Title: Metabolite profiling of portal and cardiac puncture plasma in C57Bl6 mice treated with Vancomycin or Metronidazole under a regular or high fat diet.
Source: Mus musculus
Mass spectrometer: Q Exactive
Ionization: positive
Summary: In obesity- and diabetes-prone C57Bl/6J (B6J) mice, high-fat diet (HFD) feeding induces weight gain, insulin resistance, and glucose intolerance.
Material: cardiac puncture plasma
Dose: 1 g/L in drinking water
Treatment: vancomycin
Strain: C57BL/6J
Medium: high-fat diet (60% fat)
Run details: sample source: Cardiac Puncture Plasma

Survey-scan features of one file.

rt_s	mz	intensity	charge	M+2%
390	156.137	4.0e5	1	-
390	205.047	2.9e5	-	-
390	90.275	2.1e5	-	-
390	409.288	1.7e6	1	-
390	449.282	1.4e6	1	-
390	123.091	2.0e5	-	-
390	106.823	3.2e5	-	-
390	214.655	2.1e5	-	-
391	396.179	2.2e5	-	-
391	139.962	2.0e5	-	-
391	171.148	2.8e6	1	-
391	102.127	1.4e6	-	-
391	114.066	1.1e6	-	-
391	87.055	2.0e5	-	-
391	100.111	8.3e5	-	-
391	272.206	8.1e5	1	-
391	214.154	5.1e5	-	-
391	146.153	4.9e5	-	-
391	156.101	4.6e5	-	-
391	128.106	4.6e5	-	-
391	209.945	2.8e5	-	-
391	86.096	1.8e5	-	-
392	124.086	5.0e5	-	-
392	173.077	3.8e5	-	-
392	254.196	2.1e5	-	-
392	394.182	6.6e5	-	-
392	90.976	4.0e5	-	-
392	75.099	3.5e5	-	-
392	256.098	2.3e5	-	-
393	399.305	8.1e5	1	-
393	101.070	8.1e5	-	-
393	240.179	1.8e5	-	-
393	102.127	1.4e6	-	-
393	205.047	2.1e5	-	-
393	200.073	6.2e5	-	-
393	357.345	2.2e5	-	-
394	204.038	3.5e5	-	-
394	201.068	3.7e5	-	-
394	289.045	1.6e6	1	41
394	160.132	6.1e5	1	-
394	158.153	3.1e5	-	-
395	790.566	2.3e6	1	-
395	249.105	1.2e6	1	-
395	115.062	1.1e6	1	-
395	520.330	1.0e6	1	4
395	86.071	4.8e5	-	-
395	376.164	2.1e5	-	-
395	790.603	8.4e5	1	10
395	245.184	3.3e5	1	-
395	489.223	2.9e5	1	-
395	204.058	2.6e5	-	-
395	456.402	2.4e5	1	-
395	467.240	2.0e5	-	-
395	354.182	1.2e6	1	6
395	155.081	1.9e5	-	-
396	604.350	9.4e5	1	8
396	280.073	3.2e5	1	-
396	766.567	2.7e6	1	-
396	173.070	2.5e6	1	-
396	766.602	3.9e5	1	8
396	454.386	3.3e5	1	-
396	415.300	4.0e5	1	-
397	86.949	7.1e5	-	-
397	86.948	4.4e5	-	-
397	89.617	2.0e5	-	-
398	87.060	4.9e5	-	-
398	794.598	2.4e6	1	-
398	448.339	3.6e5	1	-
398	427.386	2.3e5	1	-
398	794.560	3.3e5	1	-
398	87.171	2.7e5	-	-
399	796.576	2.8e6	1	-
399	792.582	1.2e6	1	-
399	796.612	9.8e5	1	13
399	146.091	4.5e5	-	-
399	146.059	2.3e5	-	-
399	87.173	4.1e5	-	-
399	159.091	5.0e5	1	-
399	87.172	4.0e5	-	-
400	87.060	2.2e6	-	-
400	428.371	1.5e6	1	6
400	195.638	4.3e5	-	-
400	792.545	2.9e5	1	-
400	74.096	1.7e6	-	-
400	87.396	1.5e6	-	-
400	768.547	4.5e5	1	-
401	798.589	5.1e5	1	-
401	778.531	2.9e5	-	-
401	196.142	1.8e5	-	-
401	236.064	1.9e5	-	-
402	87.174	1.7e6	-	-
402	87.173	9.8e5	-	-
402	742.569	7.0e5	1	-
402	301.119	3.9e5	-	-
402	640.616	1.7e5	-	-
402	196.646	6.2e5	-	-
402	84.282	6.2e5	-	-
402	209.091	3.3e5	-	-
402	196.897	2.3e5	-	-
402	84.393	6.2e5	-	-
402	87.622	6.0e5	-	-
402	87.733	2.7e5	-	-
402	787.498	2.5e5	-	-
403	754.531	4.5e5	1	-
403	771.599	2.4e5	-	-
403	84.282	2.9e6	-	-
403	770.561	6.6e5	1	-
403	773.616	3.1e5	-	-
403	117.065	2.6e5	-	-
403	84.507	1.3e6	-	-
403	84.505	4.3e5	-	-
403	224.010	3.1e5	-	-
403	138.995	2.7e5	-	-
403	110.019	2.7e5	-	-
404	141.958	2.2e6	-	-
404	159.968	6.7e5	-	-
404	424.339	1.0e6	1	-
404	84.059	2.6e5	-	-
404	180.989	2.2e5	-	-
404	84.618	1.0e6	-	-
404	184.072	1.4e6	-	-
404	160.153	1.9e5	-	-
404	84.730	1.8e5	-	-
405	74.096	1.5e6	-	-
405	769.551	2.3e5	-	-
405	189.639	7.6e5	-	-
405	84.507	2.3e6	-	-
405	84.619	1.1e6	-	-
405	760.648	5.7e5	1	-
405	84.617	5.3e5	-	-
405	189.889	3.1e5	-	-
406	84.505	8.1e5	-	-
406	425.284	2.1e5	-	-
406	746.562	1.3e6	1	-
406	744.584	1.9e6	1	-
406	744.547	1.8e6	1	-
406	270.216	3.3e5	-	-
406	759.473	2.5e5	-	-
406	776.606	2.4e5	-	-
407	782.052	1.8e5	-	-
407	730.532	2.5e6	1	-
407	144.981	1.7e6	-	-
407	718.568	6.1e5	1	-
407	749.580	2.9e5	1	-
407	81.393	2.5e5	-	-
407	84.731	2.4e5	-	-
407	774.629	3.1e5	1	-
407	755.533	2.4e5	-	-
407	186.980	2.2e5	-	-
407	138.994	1.9e5	-	-
408	166.085	2.2e6	-	-
408	398.323	1.2e6	1	-
408	81.616	1.1e6	-	-
408	564.355	8.4e5	1	4
408	234.097	7.6e5	1	-
408	184.984	5.1e5	-	-
408	81.728	4.3e5	-	-
408	232.081	4.0e5	-	-
408	774.557	2.9e5	1	-
408	770.054	2.6e5	-	-
408	81.727	2.4e5	-	-
408	102.127	1.6e6	-	-
408	206.091	9.4e5	1	-
408	748.576	7.7e5	-	-
408	81.615	7.0e5	-	-
408	188.081	1.7e5	-	-
408	720.547	6.2e5	1	-
408	124.086	3.4e5	-	-
408	768.544	2.1e5	-	-
408	158.091	2.6e6	1	-
408	130.158	1.8e5	-	-
409	720.583	1.6e6	1	13
409	653.330	2.9e5	-	-
409	704.516	2.2e5	-	-
409	228.073	2.2e5	-	-
409	706.532	1.7e6	1	10
409	648.375	1.4e6	1	10
409	114.066	2.8e5	-	-
409	126.021	1.9e5	-	-
409	128.130	1.0e6	-	-
409	301.282	5.8e5	1	-
409	371.324	3.7e5	1	-
409	88.075	3.3e5	-	-
410	193.096	9.7e5	-	-
410	347.140	6.5e5	-	-
410	396.308	4.4e5	1	-
410	176.070	3.4e5	1	-
410	394.292	2.2e5	-	-
410	252.180	1.8e5	-	-
410	144.981	2.9e6	1	58
410	393.306	2.9e5	-	-
410	369.121	2.5e5	-	-
411	149.059	5.8e5	-	-
411	221.091	4.1e5	1	-
411	272.206	4.1e5	-	-
411	167.083	3.0e5	-	-
411	130.049	2.2e5	-	-
411	135.101	2.2e5	-	-
411	103.054	1.8e5	-	-
411	210.049	1.5e6	1	-
411	131.048	4.3e5	1	-
411	191.080	3.3e5	-	-
411	190.085	2.0e5	-	-
411	192.104	1.8e5	-	-
411	118.064	2.4e5	-	-
411	188.067	1.9e5	-	-
411	172.123	2.0e5	-	-
412	127.124	1.0e6	-	-
412	218.099	8.0e5	1	-
412	168.092	2.7e5	-	-
412	352.068	2.5e5	-	-
412	776.572	2.2e5	1	27
412	157.109	1.8e5	-	-
412	151.096	3.3e5	-	-
412	204.038	1.8e5	-	-
412	130.158	5.4e5	-	-
412	427.300	2.4e5	-	-
413	372.308	1.2e6	1	4
413	370.292	1.1e6	1	-
413	88.112	5.4e5	1	-
414	347.147	6.7e5	1	-
414	130.097	5.5e5	1	-
414	116.143	2.0e5	-	-
414	143.153	4.2e5	1	-
414	145.169	2.1e5	1	-
415	101.070	9.1e5	1	-
415	173.077	3.8e5	1	-
415	139.122	2.4e5	-	-
415	100.111	1.9e5	-	-
415	102.127	2.9e6	-	-
415	286.221	4.1e5	1	-
415	83.060	3.5e5	-	-
415	72.080	2.9e5	-	-
415	173.200	2.5e5	1	-
416	128.081	7.7e5	-	-
416	167.153	3.4e5	1	-
416	123.091	2.4e5	-	-
416	101.070	8.0e5	-	-
416	124.086	3.4e5	-	-
416	239.147	2.3e5	-	-
416	146.164	1.9e5	-	-
416	72.080	9.1e5	-	-
416	274.095	8.4e5	1	44
416	155.009	5.7e5	-	-
416	195.122	5.4e5	-	-
416	158.153	4.6e5	1	-
416	368.276	2.8e5	1	-
417	347.296	5.1e5	1	-
417	187.021	3.1e5	-	-
417	140.999	2.7e5	-	-
417	391.281	2.3e5	-	-
417	86.096	3.8e5	-	-
417	221.091	2.3e5	-	-
418	226.043	1.0e6	-	-
418	276.124	4.0e5	-	-
418	74.060	2.3e5	-	-
418	136.075	1.4e6	1	-
418	154.122	4.6e5	-	-
418	123.043	2.8e5	-	-
418	147.043	1.8e5	-	-
418	165.054	2.3e6	1	-
418	198.184	4.8e5	-	-
418	443.213	4.0e5	-	-
419	150.127	1.7e6	1	-
419	441.213	4.0e5	-	-
419	609.383	2.4e5	-	-
419	445.208	2.0e5	-	-
419	234.156	1.3e6	1	-
419	698.358	3.0e5	-	-
419	130.108	2.9e5	-	-
419	613.334	2.8e5	-	-
419	261.117	1.9e5	-	-
419	362.017	1.8e5	-	-
420	608.381	4.9e5	-	-
420	346.704	2.8e5	-	-
420	100.075	2.5e5	-	-
420	692.400	1.1e6	1	-
420	209.104	3.6e5	-	-
421	697.355	6.4e5	-	-
421	355.217	5.0e5	2	-
421	185.164	9.8e5	-	-
421	226.950	5.6e5	-	-
421	158.963	2.5e5	-	-
421	139.122	2.5e5	-	-
421	344.277	3.0e5	-	-
421	229.201	1.8e5	-	-
422	145.169	2.4e5	-	-
422	130.085	1.9e5	-	-
422	87.055	2.1e5	-	-
422	90.976	5.2e5	-	-
422	143.153	4.2e5	-	-
422	217.103	3.5e5	-	-
422	109.075	2.1e5	-	-
423	102.127	2.9e6	-	-
423	173.077	4.2e5	1	-
423	239.147	2.0e5	-	-
423	116.081	5.4e5	-	-
423	214.140	2.0e5	-	-
424	160.107	6.4e5	1	-
424	90.091	4.8e5	-	-
424	100.111	1.9e5	-	-
424	342.261	1.8e5	-	-
424	192.158	1.8e6	1	-
424	171.145	2.2e5	-	-
425	780.544	2.2e5	1	-
425	329.140	4.0e5	-	-
425	312.038	3.4e5	-	-
425	237.085	3.3e5	-	-
425	244.051	2.1e5	-	-
426	75.099	7.7e5	1	-
426	173.127	2.2e5	-	-
426	397.127	1.9e5	-	-
426	133.098	3.5e5	1	-
427	118.097	2.8e5	-	-
427	116.143	2.6e5	-	-
428	75.099	1.1e6	1	-
428	797.645	2.7e5	1	-
428	126.054	1.9e5	-	-
429	189.086	5.8e5	-	-
430	783.630	1.1e6	1	-
430	652.406	4.2e5	1	11
430	368.717	3.2e5	2	-
430	799.661	1.5e6	-	-
430	130.086	1.2e6	1	-
430	377.230	1.2e6	2	-
430	736.426	8.2e5	1	10
430	87.292	2.3e5	-	-
430	133.031	2.1e6	1	-
430	148.042	8.9e5	-	-
431	104.052	7.1e5	1	6
431	194.021	5.9e5	1	3
431	405.116	1.8e5	2	-
431	166.052	3.2e5	-	-
431	344.226	1.9e5	1	-
431	302.194	3.0e5	1	-
431	771.630	4.7e5	1	-
431	779.597	2.3e5	1	-
432	176.065	1.4e6	-	-
432	316.246	3.4e5	1	-
432	757.614	1.7e6	1	-
432	273.088	3.6e5	1	-
432	158.099	1.8e5	-	-
432	773.646	1.2e6	1	14
433	759.630	2.6e6	1	13
433	781.612	3.1e5	1	-
434	329.140	3.7e5	1	-
434	259.091	1.9e5	-	-
434	192.158	5.3e5	1	-
434	727.567	5.3e5	1	-
434	274.109	2.9e5	1	-
434	745.615	4.5e5	1	12
434	312.038	2.7e5	-	-
435	729.584	2.5e6	1	-
435	753.580	5.9e5	1	-
435	314.230	2.4e5	-	-
435	751.565	3.5e5	1	-
435	364.103	2.3e5	1	-
436	123.091	1.1e6	1	-
436	717.584	5.3e5	-	-
437	123.091	1.1e6	1	-
437	116.106	5.4e5	-	-
437	114.091	5.4e5	-	-
437	718.588	2.4e5	-	-
438	78.284	5.1e5	-	-
438	78.283	3.6e5	-	-
438	130.108	2.7e5	-	-
438	741.523	2.3e5	-	-
438	357.233	2.2e5	-	-
438	86.096	1.1e6	-	-
438	236.163	2.2e5	1	-
438	165.113	1.8e5	-	-
439	78.172	1.3e6	-	-
439	78.171	9.2e5	-	-
439	184.072	8.9e5	1	-
439	114.091	5.3e5	-	-
439	78.284	5.3e5	-	-
439	726.052	3.0e5	1	-
439	443.295	1.8e5	-	-
439	90.976	6.5e5	-	-
439	343.283	2.2e5	-	-
439	696.432	1.9e5	1	-
439	78.173	1.1e6	-	-
439	77.949	1.8e5	-	-
440	116.106	2.9e6	-	-
440	780.451	3.4e5	1	13
440	719.564	2.6e5	1	-
440	390.730	2.2e5	2	-
440	689.553	2.9e6	1	10
440	399.243	1.5e6	2	-
440	90.976	2.4e6	-	-
440	75.099	6.1e5	-	-
441	675.537	6.7e5	1	13
441	401.721	3.3e5	2	-
441	793.536	8.0e5	1	11
442	102.127	2.7e6	1	-
442	723.534	1.4e6	1	-
442	791.521	2.4e5	1	-
442	785.406	2.1e5	-	-
442	185.164	1.8e5	-	-
442	711.534	2.1e6	1	9
